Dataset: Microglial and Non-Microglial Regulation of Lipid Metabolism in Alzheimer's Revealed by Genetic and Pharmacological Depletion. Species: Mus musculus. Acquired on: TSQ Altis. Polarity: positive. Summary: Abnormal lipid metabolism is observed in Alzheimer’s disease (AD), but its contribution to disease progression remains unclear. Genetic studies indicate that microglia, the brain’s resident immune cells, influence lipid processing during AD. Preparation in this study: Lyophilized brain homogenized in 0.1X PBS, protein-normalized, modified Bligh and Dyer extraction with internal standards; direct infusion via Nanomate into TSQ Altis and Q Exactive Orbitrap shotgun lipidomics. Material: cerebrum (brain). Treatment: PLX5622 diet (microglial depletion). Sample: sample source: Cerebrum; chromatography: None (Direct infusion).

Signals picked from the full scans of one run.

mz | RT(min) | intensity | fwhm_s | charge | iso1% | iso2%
657.5 | 0.82 | 5.8e6 | 20 | 1 | 45 | 20
661.5 | 0.82 | 5.7e6 | 20 | 1 | 46 | -
677.4 | 0.82 | 5.5e6 | 19 | 1 | 37 | -
674.4 | 0.82 | 4.2e6 | 21 | 1 | 60 | -
605.4 | 0.82 | 2.7e6 | 21 | 1 | 48 | -
627.3 | 0.82 | 2.7e6 | 21 | 1 | 52 | -
649.3 | 0.82 | 2.6e6 | 22 | 1 | 44 | -
759.6 | 0.82 | 2.4e6 | 22 | - | - | -
629.5 | 0.82 | 2.4e6 | 22 | 1 | 54 | -
671.5 | 0.82 | 2.0e6 | 21 | 1 | 58 | -
693.5 | 0.82 | 1.9e6 | 21 | - | - | -
631.5 | 0.82 | 1.8e6 | 20 | - | - | -
612.4 | 0.82 | 1.7e6 | 20 | - | - | -
611.3 | 0.82 | 1.6e6 | 21 | - | - | -
653.5 | 0.82 | 1.5e6 | 21 | 1 | 61 | -
704.5 | 0.82 | 1.5e6 | 24 | - | - | -
732.5 | 0.82 | 1.5e6 | 21 | - | - | -
733.5 | 0.82 | 1.5e6 | 21 | - | - | -
685.4 | 0.82 | 1.4e6 | 21 | - | - | -
667.3 | 0.82 | 1.4e6 | 20 | - | - | -
641.4 | 0.82 | 1.4e6 | 21 | 1 | 61 | -
603.4 | 0.82 | 1.4e6 | 20 | - | - | -
607.5 | 0.82 | 1.3e6 | 20 | 1 | 62 | -
621.4 | 0.82 | 1.3e6 | 20 | 1 | 57 | -
669.4 | 0.82 | 1.3e6 | 21 | - | - | -
656.5 | 0.82 | 1.3e6 | 21 | - | - | -
609.4 | 0.82 | 1.3e6 | 22 | - | - | -
632.4 | 0.82 | 1.2e6 | 20 | - | - | -
647.4 | 0.82 | 1.2e6 | 20 | - | - | -
616.5 | 0.82 | 1.2e6 | 22 | - | - | -
709.5 | 0.82 | 1.2e6 | 21 | - | - | -
655.4 | 0.82 | 1.2e6 | 21 | - | - | -
725.5 | 0.82 | 1.2e6 | 28 | - | - | -
625.4 | 0.82 | 1.1e6 | 20 | 1 | 56 | -
688.5 | 0.82 | 1.1e6 | 22 | - | - | -
660.5 | 0.82 | 1.1e6 | 20 | - | - | -
651.5 | 0.82 | 1.1e6 | 22 | 1 | 53 | -
686.5 | 0.82 | 1.1e6 | 21 | - | - | -
670.4 | 0.82 | 1.0e6 | 22 | - | - | -
719.5 | 0.82 | 1.0e6 | 20 | - | - | -
668.4 | 0.82 | 1.0e6 | 21 | - | - | -
714.4 | 0.82 | 1.0e6 | 20 | - | - | -
604.4 | 0.82 | 9.6e5 | 20 | - | - | -
643.4 | 0.82 | 9.6e5 | 22 | 1 | 63 | -
690.3 | 0.82 | 8.5e5 | 22 | 1 | 69 | -
665.4 | 0.82 | 8.5e5 | 20 | - | - | -
623.5 | 0.82 | 8.5e5 | 25 | - | - | -
610.4 | 0.82 | 8.3e5 | 21 | - | - | -
639.3 | 0.82 | 8.1e5 | 20 | - | - | -
720.5 | 0.82 | 7.8e5 | 22 | - | - | -
713.4 | 0.82 | 7.3e5 | 20 | - | - | -
602.5 | 0.82 | 7.1e5 | 22 | - | - | -
664.5 | 0.82 | 7.0e5 | 20 | - | - | -
624.4 | 0.82 | 6.9e5 | 21 | - | - | -
638.5 | 0.82 | 6.1e5 | 2 | - | - | -
684.4 | 0.82 | 6.1e5 | 22 | - | - | -
728.5 | 0.82 | 5.7e5 | 22 | - | - | -
969.3 | 0.82 | 5.5e5 | 23 | - | - | -
637.5 | 0.82 | 5.5e5 | 23 | - | - | -
866.5 | 0.82 | 5.4e5 | 23 | 1 | 61 | -
873.6 | 0.82 | 5.4e5 | 20 | 1 | 87 | -
861.6 | 0.82 | 5.1e5 | 30 | - | - | -
947.7 | 0.82 | 5.1e5 | 22 | - | - | -
898.6 | 0.82 | 4.8e5 | 39 | - | - | -
649.8 | 0.82 | 4.7e5 | 26 | - | - | -
863.5 | 0.82 | 4.5e5 | 46 | - | - | -
883.6 | 0.82 | 4.2e5 | 24 | - | - | -
941.6 | 0.82 | 3.9e5 | 38 | - | - | -
906.5 | 0.82 | 3.9e5 | 25 | 1 | 86 | -
963.5 | 0.82 | 3.8e5 | 22 | - | - | -
880.7 | 0.82 | 3.8e5 | 29 | - | - | -
868.6 | 0.82 | 3.6e5 | 22 | - | - | -
894.5 | 0.82 | 3.5e5 | 23 | - | - | -
904.6 | 0.82 | 3.5e5 | 24 | - | - | -
911.6 | 0.82 | 3.4e5 | 22 | - | - | -
909.4 | 0.82 | 3.3e5 | 47 | - | - | -
935.7 | 0.82 | 3.2e5 | 22 | - | - | -
924.5 | 0.82 | 2.9e5 | 42 | - | - | -
966.4 | 0.82 | 2.7e5 | 11 | - | - | -
952.8 | 0.82 | 2.2e5 | 36 | - | - | -
928.7 | 0.82 | 2.0e5 | 16 | - | - | -
940.7 | 0.83 | 3.3e5 | 43 | - | - | -
897.0 | 0.83 | 2.4e5 | 26 | - | - | -
984.7 | 0.83 | 2.4e5 | 18 | - | - | -
955.7 | 0.83 | 2.2e5 | 27 | - | - | -
962.0 | 0.83 | 2.0e5 | 11 | - | - | -
912.6 | 0.84 | 4.8e5 | 12 | - | - | -
950.9 | 0.86 | 2.0e5 | 5 | - | - | -
670.7 | 0.86 | 2.0e5 | 26 | - | - | -
890.0 | 0.86 | 1.9e5 | 22 | - | - | -
893.2 | 0.86 | 1.8e5 | 6 | - | - | -
824.1 | 0.87 | 4.5e5 | 6 | - | - | -
828.0 | 0.87 | 4.3e5 | 18 | - | - | -
965.6 | 0.87 | 4.1e5 | 25 | - | - | -
942.2 | 0.87 | 3.0e5 | 15 | - | - | -
935.4 | 0.87 | 2.7e5 | 8 | - | - | -
851.9 | 0.87 | 2.6e5 | 6 | - | - | -
978.8 | 0.87 | 2.4e5 | 32 | - | - | -
991.9 | 0.87 | 2.3e5 | 28 | - | - | -
643.1 | 0.87 | 1.7e5 | 10 | - | - | -
